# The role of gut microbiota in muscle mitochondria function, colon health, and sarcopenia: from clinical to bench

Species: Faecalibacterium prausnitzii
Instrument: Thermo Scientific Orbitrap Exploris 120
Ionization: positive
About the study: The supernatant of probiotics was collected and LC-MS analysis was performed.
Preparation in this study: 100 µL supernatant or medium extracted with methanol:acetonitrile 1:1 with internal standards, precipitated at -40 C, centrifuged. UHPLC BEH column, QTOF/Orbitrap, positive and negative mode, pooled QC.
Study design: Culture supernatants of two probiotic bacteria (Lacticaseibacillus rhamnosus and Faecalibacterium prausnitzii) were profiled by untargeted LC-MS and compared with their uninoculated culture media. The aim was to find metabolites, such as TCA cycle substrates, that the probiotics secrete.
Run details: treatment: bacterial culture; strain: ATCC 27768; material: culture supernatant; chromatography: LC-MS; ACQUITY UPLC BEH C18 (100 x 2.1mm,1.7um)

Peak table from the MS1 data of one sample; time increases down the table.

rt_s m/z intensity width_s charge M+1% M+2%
44 347.1 2.2e6 4 1 24 -
44 309.1 1.6e6 6 - - -
44 407.2 7.5e5 3 - - -
44 238.1 6.6e5 10 - - -
44 608.4 4.9e5 5 - - -
46 315.2 5.8e5 5 - - -
46 327.2 2.6e5 11 - - -
46 299.2 2.4e6 3 - - -
46 429.3 1.8e6 6 - - -
46 192.1 1.2e6 8 - - -
46 204.1 6.7e5 4 - - -
46 174.1 4.3e5 3 - - -
47 336.1 5.4e5 5 - - -
48 621.3 1.1e6 9 1 31 -
48 317.2 9.9e5 4 - - -
48 303.2 7.2e5 14 - - -
48 377.2 4.6e5 8 - - -
48 159.1 4.1e5 5 - - -
48 180.1 4.0e5 4 - - -
48 138.1 4.0e5 3 - - -
48 293.2 3.2e5 17 - - -
48 924.3 3.1e5 5 - - -
48 335.2 3.0e5 5 - - -
48 127.1 2.5e5 6 - - -
48 652.4 2.3e5 6 - - -
48 168.1 3.4e6 5 - - -
48 182.1 2.0e6 5 - - -
48 217.1 1.5e6 7 - - -
48 223.1 1.0e6 5 - - -
48 255.1 4.8e5 5 - - -
48 356.3 4.3e5 7 - - -
48 219.1 2.7e5 6 - - -
48 306.2 2.5e5 3 - - -
48 468.2 2.3e5 6 - - -
49 279.1 1.6e6 5 - - -
49 122.1 6.9e5 6 - - -
49 924.0 2.5e5 9 - - -
49 910.0 2.4e5 6 - - -
50 113.1 1.5e6 5 - - -
50 291.2 1.2e6 9 - - -
50 142.1 1.2e6 4 - - -
50 258.1 1.0e6 11 - - -
50 240.1 9.6e5 5 - - -
50 191.1 7.1e5 9 - - -
50 222.1 4.7e5 6 - - -
50 274.1 3.6e5 4 - - -
50 365.2 3.6e5 3 - - -
50 419.2 3.0e5 4 - - -
50 207.2 2.1e6 5 1 15 -
50 323.1 1.6e6 5 - - -
50 430.2 1.5e6 11 1 28 -
50 282.1 8.2e5 4 - - -
50 337.2 6.5e5 5 - - -
50 452.2 4.6e5 15 - - -
50 224.1 3.9e5 7 - - -
50 117.1 2.9e5 11 - - -
50 221.1 2.2e5 7 - - -
51 250.1 1.8e6 6 - - -
51 284.1 1.5e6 5 - - -
51 163.1 1.0e6 7 - - -
51 283.1 6.6e5 8 - - -
51 320.2 5.1e5 8 - - -
51 162.1 4.2e5 11 - - -
51 220.1 3.8e5 11 - - -
51 909.3 2.5e5 11 - - -
52 268.2 3.0e6 7 - - -
52 297.1 4.6e5 5 - - -
52 576.3 4.6e5 3 - - -
52 241.2 1.3e6 4 - - -
53 140.1 3.3e6 6 - - -
53 598.2 5.1e5 5 - - -
53 321.2 3.9e5 5 - - -
53 410.3 3.6e5 7 - - -
53 394.2 3.5e5 5 - - -
53 239.1 3.2e5 9 - - -
54 231.1 3.5e6 5 1 15 -
54 247.1 3.4e6 6 - - -
54 573.2 2.5e6 4 1 28 -
54 295.1 2.0e6 6 1 21 -
54 314.1 2.0e6 5 1 20 -
54 230.2 1.2e6 6 - - -
54 355.2 9.1e5 11 - - -
54 551.3 7.5e5 4 - - -
54 271.1 7.4e5 5 - - -
54 520.2 4.7e5 4 - - -
54 487.2 4.1e5 3 - - -
54 234.1 2.4e5 5 - - -
54 449.2 2.4e5 9 - - -
54 267.1 2.0e6 5 - - -
54 119.0 2.9e5 4 - - -
55 125.1 8.0e5 4 - - -
55 340.1 5.4e5 5 - - -
55 72.1 5.1e5 10 - - -
55 136.0 3.8e5 5 - - -
55 139.1 2.5e5 11 - - -
56 137.0 2.7e6 3 - - -
56 290.2 2.0e6 5 - - -
56 183.1 1.7e6 5 - - -
56 149.1 5.7e5 5 - - -
56 318.2 4.6e5 3 - - -
